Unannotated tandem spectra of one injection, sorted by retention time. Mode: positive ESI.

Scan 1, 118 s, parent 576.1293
- major: 174.021 192.032 210.043 218.011 236.022 254.033 327.103 397.070 415.081
- minor: 398.073

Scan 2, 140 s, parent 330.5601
- major: 162.054 264.018
- minor: 144.043 163.059 202.017 220.028 238.039 246.006 268.190 282.028

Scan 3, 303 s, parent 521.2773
- major: 197.127 215.118 328.203 447.294 519.314
- minor: 171.091 197.108 200.143 227.154 448.296

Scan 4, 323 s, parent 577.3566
- major: 505.335 577.358
- minor: 140.067 142.937 245.162 289.192 317.184 455.314 506.340 575.272

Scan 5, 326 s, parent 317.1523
- major: 180.102 204.034 206.048 222.043
- minor: 124.075 138.092 181.105 224.058 240.056 242.069

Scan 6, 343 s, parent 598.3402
- major: 162.055 190.050 208.060
- minor: 123.042 163.058 180.103 191.053 209.064 337.243 355.264

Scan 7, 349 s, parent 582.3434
- major: 146.059 174.054 192.065
- minor: 147.064 162.055 175.057 190.048 193.069 208.058 355.264

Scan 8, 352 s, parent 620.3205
- major: 230.043 413.268 477.991 540.008 620.322
- minor: 231.045 393.970 455.987 475.996 558.017

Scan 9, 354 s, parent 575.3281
- major: 271.181 272.183 299.176 319.184
- minor: 124.111 158.096 172.115 229.154 300.179 412.260

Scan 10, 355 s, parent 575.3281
- major: 271.180 299.175 319.184
- minor: 124.112 158.096 172.115 206.099 272.186 300.178 412.261

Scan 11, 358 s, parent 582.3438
- major: 146.059 162.054 174.054 192.065 208.060
- minor: 147.061 175.059 190.050 193.070 355.263

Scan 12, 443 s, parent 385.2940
- major: 385.292
- minor: 109.101 123.042 123.079 137.060 163.071 195.064 255.121 383.201

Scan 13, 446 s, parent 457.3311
- major: 165.091 457.329
- minor: 123.043 137.057 181.083 197.078 237.114 255.122 269.139 321.277

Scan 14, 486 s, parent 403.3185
- major: 403.318
- minor: 115.057 123.039 179.066 181.083 197.080 213.110 219.101 347.258 401.304

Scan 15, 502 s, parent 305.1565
- major: 305.156
- minor: 249.092

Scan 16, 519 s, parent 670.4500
- major: 670.452
- minor: 123.041 137.056 179.065 193.081 200.951 209.077 251.124 255.118 295.152

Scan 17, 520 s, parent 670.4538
- major: 670.453
- minor: 123.040 137.055 179.068 181.085 197.079 209.077 325.164 329.157 667.407

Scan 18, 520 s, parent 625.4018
- major: 622.026 623.029
- minor: 393.970 455.984 475.992 477.988 540.004 541.006 558.014 625.405

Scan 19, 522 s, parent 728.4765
- major: 728.479
- minor: 123.042 195.099 209.076 239.118 255.119 269.137 295.150 311.146 703.453

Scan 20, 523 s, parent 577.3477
- major: 577.347
- minor: 123.040 137.056 181.083 195.098 197.077 271.112 574.443 575.424 575.465

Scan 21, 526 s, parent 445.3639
- major: 445.361
- minor: 123.040 181.080 197.074 237.141 255.114 283.109 295.149 389.219 443.349

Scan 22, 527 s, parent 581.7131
- major: 299.138 581.710
- minor: 123.038 181.082 184.887 195.100 223.093 237.105 349.156 351.177

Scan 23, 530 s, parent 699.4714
- major: 699.472
- minor: 123.040 193.082 197.074 226.951 237.107 255.115 651.212 674.099 697.442

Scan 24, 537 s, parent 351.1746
- major: 349.181 351.170
- minor: 123.040 181.087 209.077 223.095 237.102 291.153 293.135 295.148

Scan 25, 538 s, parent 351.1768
- major: 349.180
- minor: 123.042 193.082 195.098 209.076 223.093 235.128 277.141 291.150 295.157

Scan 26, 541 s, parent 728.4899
- major: 728.492
- minor: 123.040 137.058 193.077 209.079 226.949 237.106 320.857 325.159 369.186

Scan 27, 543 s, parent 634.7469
- major: 634.744
- minor: 123.040 181.081 226.950 237.108 329.154 631.492 632.399 632.499 633.147

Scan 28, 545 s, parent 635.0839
- major: 635.078
- minor: 123.040 158.962 181.081 237.109 329.152 362.850 631.903 633.142 633.446

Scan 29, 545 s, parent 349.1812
- major: 349.179
- minor: 193.082 221.111 235.125 237.105 263.124 279.117 347.144 347.174 347.247

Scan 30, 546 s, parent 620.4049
- major: 455.980 475.990 477.986 540.001 558.010 620.404
- minor: 393.964 413.974 415.968 541.005

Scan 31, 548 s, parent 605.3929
- major: 200.950 605.394
- minor: 123.039 137.055 181.085 197.074 237.106 603.371 603.456 603.482

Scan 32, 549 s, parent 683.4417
- major: 683.441
- minor: 123.040 193.081 211.093 237.104 251.120 253.113 255.121 680.432 681.308

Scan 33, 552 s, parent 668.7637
- major: 668.765
- minor: 123.040 137.055 158.960 197.075 200.947 209.076 237.109 255.119 311.290

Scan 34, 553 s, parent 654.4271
- major: 654.425
- minor: 123.039 137.055 181.080 193.080 195.096 200.949 211.087 223.091 237.105

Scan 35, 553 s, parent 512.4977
- major: 123.040 256.259 283.260 512.499
- minor: 142.936 181.079 257.263 274.269 284.263 311.291

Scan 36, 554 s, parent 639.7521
- major: 639.749
- minor: 123.038 137.055 200.950 253.101 279.113 281.130 283.257 311.142 636.405

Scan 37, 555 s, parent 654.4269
- major: 654.424
- minor: 123.040 137.055 181.079 209.075 223.092 237.105 249.109 253.103 635.902

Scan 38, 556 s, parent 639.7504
- major: 639.749
- minor: 123.039 181.080 193.079 200.950 255.119 283.258 307.144 311.295 637.344

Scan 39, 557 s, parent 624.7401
- major: 622.021
- minor: 393.964 455.980 475.986 477.985 539.999 558.011 623.024 624.739

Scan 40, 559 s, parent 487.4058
- major: 487.405
- minor: 123.040 137.053 179.067 181.080 197.079 223.091 235.128 485.268 485.388

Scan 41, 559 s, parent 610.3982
- major: 200.948 610.397
- minor: 123.039 137.055 193.080 197.078 235.128 237.105 251.122 336.921

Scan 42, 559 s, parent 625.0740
- major: 622.021
- minor: 393.965 413.971 455.979 475.987 477.982 539.999 558.011 623.024 625.071

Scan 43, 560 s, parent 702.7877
- major: 702.787
- minor: 123.039 137.054 195.096 226.948 235.123 255.116 683.431 699.462 700.479

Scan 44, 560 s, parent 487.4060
- major: 485.389 487.404
- minor: 90.975 123.039 179.065 181.081 197.077 209.074 221.109 255.117

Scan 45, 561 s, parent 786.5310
- major: 786.529
- minor: 123.039 181.081 766.154 766.494 766.823 783.530 783.859 784.206 784.531

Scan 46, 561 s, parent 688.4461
- major: 688.445
- minor: 123.039 137.054 181.080 195.097 197.075 223.089 237.105 255.113 685.426

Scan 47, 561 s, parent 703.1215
- major: 703.119
- minor: 123.039 137.054 158.963 197.075 226.949 237.103 255.117 683.176 701.528

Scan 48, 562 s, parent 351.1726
- major: 349.178
- minor: 123.039 177.086 179.063 193.079 195.095 223.090 237.106 293.138 351.173

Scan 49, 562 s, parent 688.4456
- major: 688.445
- minor: 123.040 137.055 181.080 195.095 197.075 237.107 685.427 685.527 686.443

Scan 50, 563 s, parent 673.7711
- major: 673.770
- minor: 123.041 181.077 183.061 200.947 223.090 253.097 670.444 671.509 672.175

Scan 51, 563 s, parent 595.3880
- major: 252.873 595.388
- minor: 123.039 137.053 181.081 184.887 197.072 200.952 237.106 320.856

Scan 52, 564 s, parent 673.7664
- major: 673.766
- minor: 123.040 137.054 200.948 237.103 313.158 329.151 336.919 661.163 671.499

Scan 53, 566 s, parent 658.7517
- major: 658.751
- minor: 123.037 195.091 197.073 237.103 252.872 313.154 320.855 639.147 639.392

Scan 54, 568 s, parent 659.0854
- major: 659.086
- minor: 123.038 181.077 193.076 197.072 320.855 387.188 599.477 657.352 657.510

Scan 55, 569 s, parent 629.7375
- major: 629.738
- minor: 137.054 181.080 195.096 197.073 237.102 255.112 627.477 627.890 628.139

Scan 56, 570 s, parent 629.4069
- major: 629.407
- minor: 123.039 137.053 165.048 181.081 197.074 237.105 329.151 627.487 627.891

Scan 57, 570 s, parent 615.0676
- major: 615.066
- minor: 123.038 137.054 181.080 197.072 329.151 611.923 612.408 612.909 613.319

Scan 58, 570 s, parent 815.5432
- major: 815.544
- minor: 123.039 137.052 200.948 221.110 780.487 813.368 813.511 813.714

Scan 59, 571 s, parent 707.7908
- major: 707.789
- minor: 123.038 137.053 153.049 181.081 193.077 197.074 200.947 237.107 253.098

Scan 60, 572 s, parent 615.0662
- major: 615.065
- minor: 123.039 181.080 237.102 253.100 311.142 329.148 611.911 612.408 613.328

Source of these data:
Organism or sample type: Mus musculus
Acquired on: maXis
Preparation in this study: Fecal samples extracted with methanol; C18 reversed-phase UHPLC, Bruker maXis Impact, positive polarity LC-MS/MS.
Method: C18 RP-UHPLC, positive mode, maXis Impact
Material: feces
Extract: methanol
Study: SEED Mouse Fecal
